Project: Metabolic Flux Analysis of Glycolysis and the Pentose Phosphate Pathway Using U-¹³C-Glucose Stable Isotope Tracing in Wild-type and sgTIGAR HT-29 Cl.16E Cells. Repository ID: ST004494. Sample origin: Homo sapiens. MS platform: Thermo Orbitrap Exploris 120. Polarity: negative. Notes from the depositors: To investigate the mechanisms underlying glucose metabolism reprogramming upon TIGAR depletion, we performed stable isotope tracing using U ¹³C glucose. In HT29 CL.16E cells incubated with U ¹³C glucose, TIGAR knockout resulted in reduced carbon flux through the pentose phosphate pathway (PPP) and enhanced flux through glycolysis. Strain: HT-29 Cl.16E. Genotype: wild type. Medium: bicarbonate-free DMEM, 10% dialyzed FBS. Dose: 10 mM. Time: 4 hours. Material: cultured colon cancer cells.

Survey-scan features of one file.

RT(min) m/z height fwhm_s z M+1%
3.62 100.031 3.3e5 1 - -
3.62 504.630 3.2e5 3 - -
3.62 558.594 2.9e5 3 - -
3.62 76.031 2.6e5 4 - -
3.62 808.400 2.2e5 3 - -
3.62 342.934 2.1e5 2 - -
3.62 293.176 2.0e5 2 - -
3.62 384.718 1.8e5 2 - -
3.62 230.801 1.8e5 3 - -
3.62 174.829 1.8e5 3 - -
3.63 135.895 1.8e6 3 1 7
3.63 84.951 9.1e5 5 - -
3.63 170.833 6.7e5 4 - -
3.63 168.989 5.9e5 11 - -
3.63 172.830 3.8e5 3 - -
3.63 134.047 3.6e5 14 - -
3.63 500.635 3.1e5 2 - -
3.63 114.920 2.7e5 9 - -
3.63 578.562 2.6e5 3 - -
3.63 186.925 2.3e5 3 - -
3.63 98.949 2.1e5 3 - -
3.63 814.391 2.1e5 3 - -
3.63 620.547 1.9e5 2 - -
3.63 592.539 1.9e5 3 - -
3.63 199.805 1.7e6 4 - -
3.63 153.869 1.3e6 4 - -
3.63 130.087 1.1e6 11 - -
3.63 155.866 9.7e5 3 - -
3.63 255.233 8.2e5 16 1 21
3.63 116.072 7.5e5 14 1 8
3.63 810.397 2.8e5 3 - -
3.63 812.394 2.6e5 3 - -
3.63 157.863 2.0e5 3 - -
3.63 172.842 1.9e5 2 - -
3.64 576.565 3.3e5 3 - -
3.64 796.420 1.9e5 3 - -
3.64 201.802 4.2e5 4 - -
3.64 281.249 3.1e5 16 1 27
3.64 209.155 2.6e5 18 - -
3.64 192.856 2.5e5 2 - -
3.64 295.820 2.4e5 4 - -
3.64 119.947 1.1e6 2 - -
3.64 116.929 9.5e5 1 - -
3.64 144.866 5.7e5 3 - -
3.64 285.002 5.5e5 4 1 13
3.64 116.063 3.9e5 15 - -
3.64 189.861 3.2e5 3 - -
3.64 294.007 3.0e5 2 - -
3.64 177.903 2.9e5 2 - -
3.65 223.028 3.7e5 12 - -
3.65 146.863 3.7e5 3 - -
3.65 190.859 3.6e5 3 - -
3.65 293.823 1.8e5 3 - -
3.66 219.845 5.2e5 2 - -
3.66 255.822 5.1e5 2 - -
3.66 257.819 4.3e5 2 - -
3.66 221.842 3.8e5 2 - -
3.67 119.947 1.7e6 2 - -
3.67 121.944 5.5e5 5 - -
3.67 168.989 4.3e5 8 - -
3.67 88.040 2.8e5 2 - -
3.67 167.066 2.3e5 6 - -
3.68 146.966 1.8e6 3 - -
3.68 74.024 8.9e5 3 - -
3.68 105.038 4.7e5 3 - -
3.69 118.041 9.5e5 2 - -
3.69 101.024 2.4e5 6 - -
3.69 116.929 5.3e5 3 - -
3.70 245.043 2.2e5 4 - -
3.70 123.048 1.4e6 2 - -
3.70 164.072 4.2e5 9 - -
3.70 113.024 4.1e5 2 1 10
3.70 280.979 2.7e5 2 - -
3.70 362.982 1.9e5 2 - -
3.71 118.041 1.9e6 1 - -
3.71 74.025 4.7e5 2 - -
3.71 387.026 2.1e5 2 - -
3.71 179.056 1.3e6 2 - -
3.71 305.023 4.1e5 2 1 12
3.72 201.026 1.5e6 31 1 8
3.72 89.043 1.2e6 2 - -
3.72 220.050 1.1e6 3 - -
3.72 116.972 9.5e5 2 - -
3.72 217.003 6.5e5 11 1 8
3.72 82.954 6.4e5 2 - -
3.72 143.991 3.7e5 3 - -
3.72 118.970 3.7e5 3 - -
3.72 223.020 3.5e5 3 - -
3.72 222.047 3.4e5 4 - -
3.72 248.072 3.0e5 3 - -
3.72 436.072 2.7e5 3 - -
3.72 156.991 7.7e5 1 - -
3.72 366.109 6.4e5 2 1 17
3.72 161.046 2.9e5 4 - -
3.72 371.126 2.0e5 2 - -
3.73 372.122 8.2e5 2 - -
3.73 377.146 8.1e5 2 - -
3.73 119.035 5.4e5 4 - -
3.73 184.073 2.4e5 3 - -
3.73 108.902 2.0e5 2 - -
3.73 430.051 1.8e5 3 - -
3.73 179.056 1.3e6 2 1 10
3.73 167.066 1.0e6 2 - -
3.73 71.014 9.0e5 3 1 7
3.73 114.056 8.9e5 1 - -
3.73 413.116 7.5e5 1 - -
3.73 85.004 5.3e5 16 - -
3.73 407.096 3.8e5 1 - -
3.73 72.993 2.3e5 3 - -
3.73 202.026 2.1e5 13 - -
3.73 394.102 1.9e5 1 - -
3.73 253.145 1.8e5 5 - -
3.74 123.048 1.9e6 3 - -
3.74 317.118 1.5e6 1 - -
3.74 389.085 1.4e6 1 - -
3.74 130.087 8.2e5 17 - -
3.74 112.986 8.1e5 3 - -
3.74 75.009 5.3e5 1 - -
3.74 311.098 4.7e5 1 - -
3.74 313.104 3.6e5 2 - -
3.74 154.062 3.4e5 4 - -
3.74 316.121 2.9e5 2 - -
3.74 275.108 2.8e5 1 - -
3.74 83.025 2.6e5 2 - -
3.74 333.078 2.3e5 1 - -
3.74 383.065 1.8e5 1 - -
3.74 312.927 1.8e5 8 - -
3.74 105.038 2.0e6 3 - -
3.74 89.043 1.9e6 2 - -
3.74 118.051 1.5e6 2 1 3
3.74 149.055 7.0e5 3 - -
3.74 101.024 5.6e5 4 - -
3.74 85.029 5.3e5 3 - -
3.74 269.079 5.2e5 2 - -
3.74 136.052 4.7e5 3 - -
3.74 76.040 4.1e5 3 - -
3.74 286.104 4.0e5 1 - -
3.74 87.027 3.9e5 3 - -
3.74 158.989 3.7e5 1 - -
3.74 100.031 3.6e5 3 - -
3.74 371.160 2.3e5 2 - -
3.74 87.009 2.0e5 4 - -
3.74 211.073 2.0e5 2 - -
3.74 143.035 1.8e5 3 - -
3.74 167.066 1.1e6 1 - -
3.74 113.024 9.0e5 3 - -
3.74 90.019 4.9e5 3 - -
3.74 119.017 2.4e5 2 - -
3.74 183.061 2.0e5 1 - -
3.74 131.045 1.8e5 3 - -
3.75 157.994 3.7e5 1 - -
3.75 114.056 8.3e5 2 - -
3.75 132.946 7.9e5 2 - -
3.75 320.997 4.2e5 4 1 12
3.76 418.974 3.6e5 4 1 18
3.76 235.974 2.2e5 4 - -
3.76 516.951 1.8e5 3 - -
3.76 712.905 1.8e5 3 1 31
3.78 152.996 1.8e6 1 - -
3.78 337.974 3.8e5 10 - -
3.78 114.921 2.0e5 5 - -
3.78 436.946 7.2e5 10 - -
3.79 886.762 3.8e5 5 - -
3.79 232.921 2.0e5 5 - -
3.80 632.900 7.8e5 8 - -
3.80 158.996 6.3e5 1 - -
3.80 134.943 5.6e5 6 - -
3.80 687.814 3.5e5 6 - -
3.80 355.919 2.1e5 6 - -
3.80 532.925 1.8e6 9 1 16
3.80 132.946 1.8e6 6 - -
3.80 328.900 1.4e6 6 - -
3.80 490.857 3.9e5 8 - -
3.80 729.882 2.8e5 8 - -
3.80 926.831 2.5e5 8 - -
3.81 426.877 1.1e6 5 - -
3.81 310.934 9.1e5 8 - -
3.81 506.888 8.4e5 7 - -
3.81 624.829 5.6e5 5 - -
3.81 159.992 5.0e5 4 - -
3.81 983.743 2.7e5 5 - -
3.81 1022.809 2.2e5 6 - -
3.81 552.894 1.1e6 4 - -
3.81 203.087 1.0e6 6 - -
3.81 590.832 7.5e5 6 - -
3.81 622.831 6.8e5 5 - -
3.81 722.806 4.8e5 5 - -
3.81 820.783 4.4e5 6 - -
3.81 312.932 2.4e5 8 - -
3.81 634.898 2.1e5 2 - -
3.81 920.758 2.0e5 3 - -
3.82 784.788 1.8e6 7 - -
3.82 688.809 1.3e6 6 1 16
3.82 1038.783 1.1e6 5 1 42
3.82 884.763 1.1e6 6 - -
3.82 730.877 6.8e5 7 - -
3.82 428.875 6.2e5 5 - -
3.82 230.923 4.8e5 5 - -
3.82 82.984 2.5e5 3 - -
3.82 534.883 2.3e5 3 - -
3.82 203.074 1.8e5 5 - -
3.82 748.849 1.4e6 4 1 24
3.82 980.742 1.1e6 6 - -
3.82 846.826 1.0e6 5 1 38
3.82 71.875 1.0e6 3 - -
3.82 454.918 9.7e5 5 - -
3.82 524.854 7.8e5 5 - -
3.82 82.762 6.0e5 4 - -
3.82 818.785 4.7e5 5 - -
3.82 72.098 4.5e5 4 - -
3.82 435.951 4.2e5 9 - -
3.82 916.762 3.7e5 4 - -
3.82 606.863 2.8e5 6 - -
3.82 589.837 2.4e5 6 - -
3.82 632.860 2.0e5 4 - -
3.82 427.881 1.9e5 3 - -
3.83 882.765 1.8e6 6 - -
3.83 408.911 8.5e5 7 - -
3.83 330.898 7.6e5 6 - -
3.83 720.808 5.7e5 5 - -
3.83 984.739 3.1e5 4 - -
3.83 436.906 3.1e5 5 - -
3.83 787.790 2.7e5 6 - -
3.83 918.760 2.7e5 6 - -
3.83 630.902 1.8e6 9 1 18
3.83 650.872 1.6e6 4 1 18
3.83 201.071 5.1e5 4 - -
3.83 338.929 3.9e5 4 - -
3.83 396.979 3.2e5 8 - -
3.83 93.648 3.2e5 4 - -
3.83 348.950 2.2e5 2 - -
3.83 258.964 1.9e5 4 - -
3.83 152.996 1.7e6 2 - -
3.83 982.740 8.1e5 6 - -
3.83 828.854 5.4e5 6 1 32
3.83 785.791 3.6e5 7 - -
3.83 250.973 3.6e5 2 - -
3.83 544.904 3.6e5 2 - -
3.83 356.947 3.3e5 3 - -
3.83 740.858 3.0e5 2 - -
3.83 139.976 2.8e5 5 - -
3.83 885.767 2.7e5 6 - -
3.83 1042.781 2.6e5 3 - -
3.83 642.881 2.2e5 3 - -
3.83 1014.739 1.9e5 5 - -
3.84 649.877 1.4e6 5 - -
3.84 142.975 4.7e5 6 - -
3.84 526.852 4.0e5 6 - -
3.84 494.956 3.1e5 7 1 30
3.84 446.927 2.8e5 5 - -
3.84 256.972 2.6e5 4 - -
3.84 335.930 2.4e5 3 - -
3.84 732.876 1.8e5 4 - -
3.84 728.879 1.5e6 8 - -
3.84 588.834 1.4e6 7 - -
3.84 604.865 6.4e5 6 - -
3.84 203.082 4.0e5 5 - -
3.84 883.768 3.5e5 5 - -
3.84 788.785 3.4e5 6 - -
3.84 690.807 2.9e5 3 - -
3.85 152.996 1.6e6 1 - -
3.85 786.786 1.1e6 7 - -
3.85 981.744 3.4e5 6 - -
3.85 410.910 3.2e5 6 - -
3.85 299.002 3.1e5 8 - -
3.85 826.856 9.5e5 7 1 24
3.85 508.887 3.3e5 3 - -
3.86 116.072 4.7e5 12 - -
3.86 924.833 4.4e5 6 - -
3.86 239.997 2.4e5 7 - -
3.87 118.051 3.4e5 2 - -
3.87 392.880 2.5e5 13 - -
3.88 234.976 1.9e5 28 - -
3.88 240.992 1.9e5 9 - -
3.88 964.768 2.4e5 6 1 37
3.88 868.789 1.8e5 7 - -
3.88 128.035 7.5e5 1 - -
3.89 159.965 4.5e5 5 - -
3.89 712.905 2.7e5 4 1 26
3.89 392.937 2.0e5 11 - -
3.89 338.969 6.1e5 10 - -
3.89 516.951 3.3e5 5 - -
3.90 118.051 9.7e5 2 - -
3.90 418.974 6.5e5 4 1 13
3.90 768.814 4.9e5 7 1 18
3.90 614.928 4.1e5 4 1 17
3.90 866.791 3.4e5 6 - -
3.90 672.835 2.2e5 9 - -
3.90 85.004 5.5e5 5 - -
3.90 670.837 4.5e5 8 - -
3.90 113.024 4.4e5 2 - -
3.90 112.052 4.1e5 27 - -
3.91 128.035 8.2e5 7 1 14
3.91 223.020 4.4e5 5 - -
3.91 118.041 3.1e5 3 - -
3.91 259.023 2.1e5 3 - -
3.91 74.024 1.8e5 4 - -
3.91 320.997 8.3e5 5 1 10
3.91 167.066 3.4e5 4 - -
3.92 92.035 7.8e5 2 - -
3.92 159.965 6.6e5 7 - -
3.92 161.046 4.6e5 2 1 9
3.92 85.029 3.2e5 4 - -
3.92 311.098 2.0e5 3 - -
3.92 89.024 1.4e6 13 - -
3.92 399.151 6.5e5 2 1 16
3.92 112.986 3.4e5 7 - -
3.92 572.860 3.1e5 9 - -
3.92 102.056 2.1e5 3 - -
3.92 92.034 1.3e6 12 - -
3.92 158.989 7.8e5 3 - -
3.92 235.974 2.6e5 7 - -
3.93 118.051 1.4e6 3 - -
3.93 221.031 1.2e6 3 1 8
3.93 752.840 2.1e5 8 - -
3.93 83.025 2.4e5 10 - -
3.93 201.124 1.8e5 2 - -
3.94 242.044 5.9e5 3 1 9
3.94 119.017 5.5e5 4 - -
3.94 298.130 2.0e5 9 - -
3.96 115.051 2.0e5 2 - -
3.97 173.057 3.3e5 4 1 10
3.97 85.004 5.8e5 1 - -
3.97 654.863 2.6e5 8 1 19
3.98 143.991 2.7e5 5 - -
3.99 92.034 5.4e5 2 - -
4.01 85.004 5.2e5 3 - -
4.01 116.973 2.9e5 8 - -
4.01 162.940 2.8e5 8 - -
4.01 116.929 2.3e5 2 - -
4.02 149.046 3.1e5 1 - -
4.02 143.991 3.0e5 4 - -
4.02 75.009 2.1e5 8 - -
4.02 154.947 3.5e5 9 - -
4.02 172.958 2.4e5 9 - -
4.03 92.034 5.6e5 2 - -
4.03 118.051 7.6e5 5 - -
4.03 116.929 3.0e5 1 - -
4.04 154.062 2.8e5 9 - -
4.04 188.010 2.5e5 1 - -
4.05 212.054 1.3e6 3 1 7
4.05 128.035 1.2e6 6 - -
4.05 231.002 7.4e5 3 1 6
4.05 228.028 5.6e5 3 1 9
4.05 215.029 1.9e6 3 1 6
4.05 283.091 9.2e5 2 1 11
4.05 299.065 6.4e5 2 1 12
4.06 118.051 6.8e5 3 - -
4.06 167.021 4.1e5 1 - -
4.07 143.991 3.6e5 3 - -
4.08 124.007 1.7e6 1 - -
4.08 116.973 2.9e5 4 - -
4.08 305.023 1.9e5 12 - -
4.09 146.966 6.4e5 6 - -
4.09 92.034 5.0e5 3 - -
4.09 203.028 1.9e5 6 - -
4.09 167.021 1.6e6 2 1 6
4.09 91.050 4.2e5 1 - -
4.09 221.984 2.5e5 2 - -
4.09 194.906 2.3e5 8 - -
4.09 300.040 2.1e5 3 - -
4.10 79.957 5.4e5 1 - -
4.10 220.007 4.8e5 3 - -
4.10 116.929 4.7e5 3 - -
4.10 224.021 2.8e5 3 - -
4.10 277.048 2.4e5 2 - -
4.10 126.003 1.8e6 1 - -
4.10 224.959 5.5e5 2 - -
4.10 206.010 4.6e5 2 - -
4.10 181.966 2.1e5 2 - -
4.11 282.027 5.5e5 2 - -
4.11 112.052 4.6e5 4 - -
4.11 286.040 3.5e5 2 - -
4.11 126.012 3.9e5 1 - -
4.11 596.945 5.5e5 3 1 9
4.11 288.974 2.9e5 4 - -
4.11 743.942 2.4e5 2 - -
4.11 217.952 2.3e5 3 - -
4.12 75.009 1.8e6 5 - -
4.12 89.024 1.3e6 2 1 6
4.12 433.975 6.1e5 4 - -
4.12 418.001 5.1e5 4 - -
4.12 580.971 4.9e5 4 1 15
4.12 574.963 3.8e5 3 - -
4.12 612.919 1.8e5 2 - -
4.12 77.015 1.1e6 5 - -
4.12 117.019 4.9e5 5 - -
4.12 205.922 2.5e5 2 - -
4.12 193.082 2.5e5 2 - -
4.12 449.948 2.3e5 4 - -
4.12 809.019 2.0e5 2 - -
4.12 684.004 1.9e5 2 1 41
4.12 560.986 1.8e5 3 - -
4.13 499.051 8.3e5 2 1 10
4.13 537.007 6.5e5 2 1 14
4.13 521.033 5.8e5 3 - -
4.13 787.037 2.9e5 2 - -
4.13 771.063 2.4e5 2 - -
4.13 165.019 2.3e5 3 - -
4.13 880.150 2.3e5 2 - -
